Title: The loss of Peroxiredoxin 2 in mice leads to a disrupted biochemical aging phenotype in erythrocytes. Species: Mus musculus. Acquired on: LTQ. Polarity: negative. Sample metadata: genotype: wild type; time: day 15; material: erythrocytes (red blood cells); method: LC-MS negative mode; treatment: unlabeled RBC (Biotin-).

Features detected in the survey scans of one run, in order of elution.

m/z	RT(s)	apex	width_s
601.3	298	1.1e3	3
387.4	299	2.0e3	4
481.2	299	1.6e3	4
436.5	299	1.6e3	1
456.2	299	4.8e3	1
396.8	299	1.6e3	4
434.1	299	1.4e3	4
482.2	299	1.3e3	3
500.3	299	1.2e3	2
286.1	299	1.1e3	6
250.2	300	7.4e3	2
525.9	300	2.2e3	3
234.1	300	1.3e3	7
478.3	300	1.3e3	4
349.4	300	1.2e3	5
288.8	300	1.1e3	12
653.0	300	1.5e3	3
527.3	300	1.1e3	3
443.4	300	1.0e3	4
99.2	301	9.1e3	23
449.2	301	4.7e3	2
631.0	301	1.7e3	3
510.3	301	1.5e3	2
389.0	301	2.2e3	2
361.0	301	2.0e3	2
287.5	301	1.5e3	3
444.9	301	1.2e3	4
266.4	301	7.7e3	2
338.4	301	4.2e3	2
265.4	301	4.2e3	1
504.2	301	3.0e3	2
226.2	302	3.8e3	6
286.8	302	3.3e3	7
497.3	302	1.8e3	2
453.4	302	1.6e3	2
361.9	302	1.2e3	5
354.7	302	1.7e3	3
385.4	302	1.5e3	2
386.8	302	1.3e3	5
670.3	302	1.1e3	3
416.4	303	1.5e3	7
522.2	303	1.3e3	6
464.5	303	1.2e3	3
484.8	303	1.1e3	8
445.5	303	1.1e3	5
261.1	303	8.4e3	2
479.4	303	1.7e3	4
296.4	303	1.7e3	7
458.0	303	1.4e3	1
451.5	303	1.3e3	3
805.8	303	1.1e3	3
576.1	303	1.0e3	2
558.5	303	9.9e2	5
407.3	304	9.8e3	2
344.5	304	2.6e3	2
580.1	304	1.9e3	3
260.4	304	1.8e3	4
352.3	304	1.5e3	3
276.1	304	1.5e3	2
762.5	304	1.4e3	4
531.1	304	1.1e3	2
530.4	304	9.9e2	3
221.2	304	7.1e3	2
223.2	304	4.7e3	5
393.0	304	2.6e3	4
509.9	304	1.9e3	2
684.3	304	1.6e3	7
845.4	304	1.2e3	1
467.2	304	1.1e3	4
523.5	304	9.9e2	4
512.5	304	9.7e2	4
267.3	305	6.6e3	4
268.4	305	4.9e3	4
648.1	305	4.0e3	2
428.4	305	3.9e3	2
510.6	305	2.8e3	3
300.2	305	2.8e3	7
544.2	305	2.5e3	3
246.0	305	1.5e3	4
463.2	305	1.3e3	3
691.6	305	1.2e3	5
518.2	305	1.1e3	5
634.4	305	1.0e3	5
454.0	305	4.4e3	2
396.4	305	2.3e3	4
394.6	305	1.4e3	2
455.6	305	1.2e3	8
790.4	305	9.9e2	6
417.3	305	3.3e3	5
358.5	305	2.2e3	5
400.1	305	2.0e3	6
506.2	305	1.4e3	6
411.0	305	1.2e3	3
539.0	305	1.1e3	3
274.0	306	9.2e3	1
266.4	306	8.8e3	2
376.5	306	4.1e3	3
494.2	306	2.2e3	2
698.3	306	2.0e3	3
433.2	306	1.4e3	3
478.3	306	1.3e3	3
436.2	306	1.1e3	6
316.3	306	1.3e4	4
206.3	306	1.2e4	3
348.7	306	5.2e3	3
286.5	306	3.8e3	7
817.4	306	1.9e3	3
877.6	306	1.7e3	3
796.2	306	1.2e3	6
335.2	307	1.2e4	1
344.2	307	7.5e3	2
374.6	307	3.8e3	4
728.1	307	2.9e3	3
373.3	307	2.8e3	6
729.2	307	2.7e3	2
381.2	307	2.2e3	2
390.9	307	1.4e3	4
442.1	307	1.2e3	4
435.3	307	1.0e3	4
831.9	307	6.9e3	3
337.2	307	6.1e3	2
360.5	307	2.0e3	3
439.7	307	2.0e3	4
389.1	307	1.8e3	3
562.9	307	1.4e3	4
720.3	307	1.1e3	4
499.3	308	1.1e3	3
802.5	308	9.9e2	2
685.2	308	9.8e2	3
357.0	308	5.3e3	3
273.2	308	4.1e3	6
358.1	308	3.4e3	3
848.0	308	2.9e3	3
517.1	308	2.2e3	3
456.9	308	1.8e3	4
434.3	308	1.7e3	2
835.2	308	1.4e3	2
791.4	308	1.1e3	2
484.4	308	1.1e3	3
263.1	308	9.9e3	2
831.6	308	4.0e3	3
795.1	308	3.6e3	5
847.2	308	1.9e3	3
883.4	308	1.8e3	6
477.3	308	1.7e3	2
540.3	308	1.3e3	2
823.2	308	1.2e3	3
868.3	308	1.0e3	4
806.9	308	1.0e3	4
370.6	309	9.4e3	2
832.3	309	5.6e3	3
712.3	309	3.5e3	3
459.8	309	1.9e3	3
470.3	309	1.6e3	4
566.8	309	1.3e3	3
464.3	309	1.1e3	6
276.0	309	1.1e3	3
520.8	309	9.9e2	3
375.9	309	1.0e4	3
390.2	309	5.5e3	3
362.1	309	2.9e3	3
302.1	309	2.3e3	3
501.2	309	2.1e3	4
793.4	309	1.7e3	4
821.2	309	1.6e3	10
524.1	309	1.3e3	3
452.3	309	1.3e3	3
492.5	309	1.2e3	3
857.6	309	1.0e3	2
463.2	309	1.0e3	2
122.4	310	1.2e4	8
432.2	310	3.9e3	2
340.2	310	2.7e3	4
248.2	310	2.2e3	4
870.2	310	2.0e3	6
508.3	310	1.3e3	4
525.4	310	9.9e2	7
291.2	310	1.2e4	3
265.3	310	8.4e3	2
352.8	310	5.6e3	3
374.2	310	3.2e3	8
224.2	310	2.2e3	12
348.3	310	1.8e3	4
453.3	310	1.7e3	3
451.1	310	1.7e3	4
494.0	310	1.5e3	3
734.2	310	1.4e3	9
658.2	310	1.1e3	4
558.1	310	1.1e3	6
601.1	310	1.0e3	3
488.5	311	3.4e3	2
471.4	311	2.3e3	2
656.2	311	2.0e3	3
758.2	311	1.6e3	3
795.4	311	1.3e3	6
749.4	311	1.2e3	2
543.2	311	1.2e3	4
533.5	311	1.0e3	3
444.4	311	9.8e2	7
832.0	311	8.4e3	9
416.2	311	5.5e3	3
756.3	311	4.2e3	1
288.1	311	3.7e3	4
489.3	311	2.6e3	3
487.5	311	2.0e3	3
901.5	311	1.6e3	5
258.2	311	1.5e3	3
512.0	311	1.5e3	2
747.6	311	1.3e3	5
552.8	311	1.2e3	6
496.0	311	1.1e3	4
305.2	311	1.2e4	3
355.3	311	8.9e3	3
458.3	311	2.7e3	1
574.7	311	1.7e3	2
579.3	311	1.3e3	5
462.9	312	8.7e3	3
306.3	312	4.7e3	2
513.3	312	2.7e3	5
232.2	312	2.6e3	16
555.9	312	2.1e3	2
486.4	312	2.1e3	9
849.2	312	2.1e3	5
234.1	312	1.9e3	5
713.6	312	1.7e3	5
873.2	312	1.6e3	7
646.6	312	1.5e3	3
404.2	312	1.3e4	2
399.2	312	1.3e4	2
398.2	312	1.2e4	2
425.4	312	5.4e3	4
460.2	312	4.9e3	6
770.1	312	3.2e3	3
118.2	312	2.9e3	21
453.6	312	2.6e3	2
304.4	312	2.5e3	6
436.6	312	1.8e3	1
648.6	312	1.7e3	4
637.5	312	1.5e3	4
901.9	312	1.3e3	6
529.0	312	1.2e3	4
820.2	313	5.2e3	5
376.2	313	4.5e3	3
859.3	313	4.1e3	3
220.2	313	3.5e3	3
808.0	313	3.2e3	7
247.2	313	2.8e3	3
461.3	313	2.7e3	3
500.7	313	2.3e3	4
477.5	313	2.2e3	6
482.4	313	2.1e3	2
493.3	313	2.1e3	6
625.2	313	1.7e3	6
246.1	313	1.6e3	10
511.0	313	1.6e3	5
604.3	313	1.5e3	3
504.5	313	1.5e3	3
630.9	313	1.5e3	4
522.4	313	1.2e3	4
663.4	313	1.1e3	3
691.3	313	1.0e3	4
385.0	313	1.0e4	2
427.4	313	4.1e3	4
264.4	313	4.0e3	4
393.3	313	3.8e3	3
378.2	313	3.7e3	5
747.2	313	1.4e3	5
479.0	314	4.8e3	3
428.1	314	3.1e3	2
640.4	314	1.9e3	5
682.3	314	1.5e3	3
670.3	314	1.4e3	6
315.4	314	1.2e4	2
644.1	314	1.1e4	2
235.2	314	1.1e4	2
316.4	314	1.0e4	8
174.4	314	7.3e3	3
511.5	314	6.4e3	2
525.3	314	6.0e3	3
654.1	314	5.3e3	3
634.2	314	5.0e3	2
630.2	314	4.7e3	2
460.6	314	4.0e3	4
476.8	314	3.7e3	3
236.3	314	3.2e3	4
584.1	314	3.1e3	2
391.2	314	2.8e3	8
667.0	314	1.9e3	3
612.3	314	1.7e3	3
866.2	314	1.6e3	5
556.3	314	1.4e3	3
569.0	314	1.0e4	2
438.3	314	7.0e3	3
515.3	314	4.8e3	3
389.1	314	3.6e3	4
100.2	314	3.2e3	8
509.2	314	3.0e3	4
491.4	314	2.7e3	3
746.5	314	2.5e3	5
523.4	314	2.2e3	3
652.4	314	1.7e3	4
289.1	315	1.1e4	5
443.5	315	9.6e3	4
387.1	315	8.9e3	2
268.6	315	8.8e3	2
262.2	315	8.7e3	2
415.1	315	7.5e3	10
760.4	315	7.2e3	3
791.8	315	6.5e3	3
828.0	315	4.5e3	2
487.2	315	4.5e3	3
481.0	315	3.5e3	3
834.2	315	3.2e3	8
733.5	315	3.1e3	3
529.5	315	2.8e3	3
484.2	315	2.7e3	3
370.1	315	2.5e3	4
408.5	315	2.1e3	3
784.3	315	1.2e3	3
599.4	315	1.1e3	5
478.1	315	1.2e4	4
453.3	315	1.1e4	2
488.3	315	9.3e3	3
471.5	315	5.2e3	2
429.3	315	4.8e3	3
770.8	315	4.7e3	3
400.3	315	4.4e3	3
365.2	315	4.3e3	3
205.2	315	4.2e3	12
424.5	315	3.8e3	5
434.9	315	3.4e3	3
302.3	315	3.1e3	3
636.6	315	3.0e3	5
555.6	315	2.7e3	3
350.2	315	2.6e3	3
240.2	315	2.2e3	9
501.6	315	1.9e3	6
689.9	315	1.6e3	6
740.4	315	1.3e3	5
606.4	315	1.2e3	3
329.4	316	1.1e4	7
321.3	316	5.4e3	5
762.0	316	5.1e3	4
820.3	316	4.9e3	2
178.1	316	3.7e3	3
505.2	316	3.1e3	3
731.4	316	3.1e3	3
730.4	316	3.1e3	3
571.5	316	2.3e3	2
418.3	316	1.0e4	7
371.3	316	8.8e3	4
307.2	316	7.8e3	2
357.7	316	6.3e3	3
153.1	316	5.7e3	9
848.0	316	4.9e3	6
469.2	316	3.4e3	2
384.4	316	3.1e3	6
759.4	316	3.0e3	3
580.5	316	2.8e3	3
520.7	316	2.4e3	4
537.4	316	1.8e3	4
286.2	317	1.3e4	3
526.3	317	8.9e3	3
531.1	317	7.4e3	4
808.5	317	5.4e3	4
493.4	317	3.7e3	3
288.4	317	3.0e3	2
744.0	317	1.1e4	3
114.2	317	9.9e3	3
762.5	317	9.5e3	3
221.2	317	9.0e3	2
392.3	317	8.3e3	4
903.7	317	7.2e3	4
280.3	317	6.9e3	6
525.3	317	6.8e3	3
125.1	317	6.2e3	5
871.0	317	6.1e3	3
870.2	317	5.7e3	3
414.2	317	5.5e3	4
902.6	317	3.0e3	4
524.3	317	3.0e3	2
489.3	317	1.3e4	2
645.5	317	1.2e4	4
435.4	317	1.2e4	2
483.1	317	1.2e4	3
136.2	317	1.1e4	3
305.5	317	1.1e4	2
532.3	317	1.1e4	2
437.2	317	1.1e4	4
744.6	317	1.0e4	3
361.5	317	1.0e4	2
748.4	317	9.9e3	4
971.6	317	9.8e3	2
362.4	317	9.6e3	3
549.2	317	9.2e3	2
131.2	317	8.8e3	7
641.5	317	8.5e3	3
552.1	317	8.3e3	2
561.4	317	8.0e3	3
876.3	317	7.1e3	3
